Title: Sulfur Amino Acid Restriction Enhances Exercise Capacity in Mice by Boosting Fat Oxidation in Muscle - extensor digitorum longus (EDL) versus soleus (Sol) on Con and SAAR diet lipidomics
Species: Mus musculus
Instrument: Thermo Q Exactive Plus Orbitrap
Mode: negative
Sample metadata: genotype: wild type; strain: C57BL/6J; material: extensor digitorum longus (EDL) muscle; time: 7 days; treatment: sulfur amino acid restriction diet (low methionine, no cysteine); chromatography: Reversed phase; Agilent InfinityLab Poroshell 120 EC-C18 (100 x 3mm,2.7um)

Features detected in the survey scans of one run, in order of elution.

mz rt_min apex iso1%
457.368 12.08 4.1e5 -
409.369 12.08 4.1e5 -
732.295 12.08 4.1e5 -
236.105 12.08 4.0e5 -
323.295 12.08 4.0e5 -
813.538 12.08 2.5e5 -
605.492 12.08 2.4e5 -
687.411 12.08 2.0e5 -
609.547 12.08 2.0e5 -
956.544 12.08 1.9e5 -
575.505 12.08 1.7e5 -
563.505 12.11 4.7e5 -
579.535 12.11 4.4e5 -
762.634 12.11 4.0e5 -
997.762 12.11 4.0e5 -
967.880 12.11 3.3e5 -
285.206 12.11 3.1e5 -
223.886 12.11 2.9e5 -
341.109 12.13 5.8e5 -
221.889 12.13 5.5e5 -
379.252 12.13 4.8e5 -
509.494 12.13 3.9e5 -
395.244 12.13 3.0e5 -
965.758 12.13 3.0e5 -
739.586 12.15 5.7e5 -
423.224 12.15 2.6e5 -
655.421 12.18 5.5e5 41
919.881 12.18 4.4e5 70
339.270 12.18 4.0e5 -
615.442 12.18 3.5e5 41
368.242 12.18 2.8e5 -
463.345 12.18 2.3e5 -
421.299 12.18 2.1e5 -
688.268 12.18 2.1e5 -
653.362 12.18 2.0e5 -
813.598 12.18 1.9e5 -
539.504 12.18 1.6e5 -
223.134 12.18 1.5e5 -
499.364 12.18 1.5e5 -
872.566 12.18 1.4e5 -
